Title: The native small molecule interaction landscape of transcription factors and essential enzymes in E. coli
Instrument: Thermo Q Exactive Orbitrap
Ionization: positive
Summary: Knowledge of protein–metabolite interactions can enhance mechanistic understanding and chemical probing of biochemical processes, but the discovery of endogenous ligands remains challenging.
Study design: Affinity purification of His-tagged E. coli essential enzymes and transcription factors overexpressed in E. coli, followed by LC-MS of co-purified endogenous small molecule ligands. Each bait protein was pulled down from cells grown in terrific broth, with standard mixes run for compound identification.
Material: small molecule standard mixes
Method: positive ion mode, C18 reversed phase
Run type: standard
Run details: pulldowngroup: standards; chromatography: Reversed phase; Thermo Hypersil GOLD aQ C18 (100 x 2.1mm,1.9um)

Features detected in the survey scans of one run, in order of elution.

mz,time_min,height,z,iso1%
395.315,5.25,2.0e4,-,-
189.164,5.25,1.7e4,-,-
383.205,5.25,1.7e4,-,-
209.154,5.27,1.8e5,-,-
261.185,5.27,8.9e4,-,-
308.295,5.27,4.5e4,-,-
227.164,5.27,3.6e4,-,-
270.279,5.27,3.0e4,-,-
363.196,5.27,2.6e4,-,-
199.133,5.27,2.4e4,-,-
245.078,5.27,2.0e4,-,-
387.321,5.29,8.8e4,-,-
324.290,5.29,6.3e4,-,-
354.337,5.29,5.6e4,-,-
372.348,5.29,4.9e4,-,-
316.285,5.29,3.0e4,-,-
369.282,5.29,2.6e4,-,-
245.100,5.29,2.2e4,-,-
371.327,5.31,1.3e5,1,24
268.264,5.31,7.7e4,-,-
766.438,5.31,5.0e4,-,-
223.206,5.31,5.0e4,-,-
197.190,5.31,1.8e4,-,-
265.106,5.31,1.8e4,-,-
253.216,5.33,1.1e5,-,-
397.332,5.33,2.8e4,-,-
354.271,5.33,2.1e4,-,-
301.180,5.33,1.9e4,-,-
293.136,5.33,1.8e4,-,-
358.286,5.33,1.8e4,-,-
367.221,5.34,5.7e4,-,-
254.190,5.34,3.9e4,-,-
155.070,5.34,1.9e4,-,-
213.113,5.36,2.1e4,-,-
295.116,5.36,1.7e4,-,-
321.241,5.38,2.1e5,1,20
299.258,5.38,1.7e5,1,22
323.220,5.38,7.7e4,-,-
485.113,5.38,4.8e4,-,-
281.051,5.38,4.1e4,-,-
